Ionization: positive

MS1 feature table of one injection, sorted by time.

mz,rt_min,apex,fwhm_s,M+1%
1596.326,4.88,3.4e1,5,78
1563.412,4.88,3.3e1,3,-
769.172,4.88,2.3e1,5,-
1564.358,4.89,6.1e1,4,-
1594.367,4.89,5.4e1,4,-
798.157,4.89,4.1e1,4,-
195.067,4.89,1.5e1,3,-
177.055,4.90,6.1e1,5,-
772.610,4.90,5.7e1,5,-
775.017,4.90,4.7e1,4,-
827.124,4.90,4.6e1,3,-
797.669,4.90,4.2e1,3,-
414.068,4.90,2.1e1,4,-
787.200,4.90,1.6e1,2,-
648.073,4.90,3.5e1,4,-
785.185,4.90,3.5e1,3,-
1256.235,4.90,2.0e1,2,-
819.212,4.90,1.7e1,6,-
625.175,4.91,3.6e1,6,-
525.145,4.91,2.0e1,3,-
626.283,4.92,2.0e1,4,-
595.159,4.93,4.8e1,6,36
301.072,4.94,5.1e1,3,-
128.950,4.94,4.3e1,5,-
111.983,4.94,1.8e1,5,-
186.961,4.95,2.4e1,14,-
463.125,4.96,3.3e1,3,-
366.205,4.96,1.9e1,4,-
225.076,4.96,2.3e1,2,-
567.169,4.97,4.9e1,3,-
331.157,4.97,3.2e1,4,-
401.152,4.98,5.1e1,3,-
207.069,4.98,4.2e1,4,-
579.157,4.98,2.3e1,5,-
186.957,4.99,3.2e1,10,-
330.160,4.99,2.4e1,4,-
273.173,4.99,1.7e1,4,-
347.073,5.01,5.7e1,4,-
128.953,5.02,5.0e1,44,-
111.019,5.02,4.4e1,12,-
510.227,5.02,2.8e1,3,-
495.142,5.02,1.8e1,3,-
487.214,5.02,1.4e1,4,-
355.112,5.03,2.6e1,3,-
570.323,5.03,2.1e1,4,-
209.153,5.04,4.4e1,4,-
538.257,5.04,1.9e1,2,-
569.811,5.05,4.1e1,3,-
100.509,5.06,1.3e1,8,-
655.186,5.07,5.4e1,3,-
534.201,5.07,1.7e1,5,-
341.142,5.07,2.5e1,4,-
595.161,5.08,4.3e1,3,-
131.086,5.09,1.7e1,3,-
509.124,5.10,3.3e1,5,-
127.042,5.12,2.1e1,4,-
479.119,5.13,1.7e1,3,-
552.258,5.14,3.7e1,4,-
595.169,5.14,3.3e1,5,-
358.269,5.14,2.6e1,3,-
794.124,5.14,2.4e1,3,-
111.984,5.14,2.1e1,27,-
191.144,5.15,2.1e1,3,-
411.199,5.15,1.9e1,4,-
110.021,5.15,1.5e1,8,-
802.236,5.16,5.2e1,4,-
787.199,5.16,4.3e1,3,-
793.188,5.18,2.7e1,4,-
158.005,5.18,1.5e1,14,-
639.191,5.18,5.7e1,4,-
799.165,5.20,5.4e1,4,32
774.223,5.20,1.9e1,6,-
115.961,5.20,1.8e1,5,-
535.279,5.21,1.4e1,4,-
550.244,5.22,4.3e1,8,-
110.018,5.23,1.7e1,9,-
357.130,5.23,5.8e1,4,-
786.216,5.23,1.6e1,3,-
115.966,5.25,1.8e1,23,-
105.034,5.26,2.4e1,3,-
123.042,5.26,1.8e1,3,-
247.974,5.26,1.5e1,2,-
550.236,5.27,4.8e1,4,-
263.968,5.27,2.9e1,3,-
891.182,5.28,4.2e1,3,-
538.258,5.29,1.4e1,3,-
149.023,5.29,3.1e1,3,-
1007.242,5.30,5.7e1,3,-
515.126,5.30,3.3e1,4,-
522.251,5.31,5.0e1,5,-
1530.289,5.31,3.7e1,3,105
497.114,5.31,2.1e1,3,-
493.650,5.31,1.8e1,4,-
758.212,5.31,1.3e1,5,-
830.196,5.33,5.6e1,4,-
128.951,5.33,4.1e1,6,-
898.136,5.33,2.0e1,4,-
154.989,5.33,1.4e1,6,-
497.022,5.33,1.4e1,3,-
509.126,5.34,1.6e1,6,-
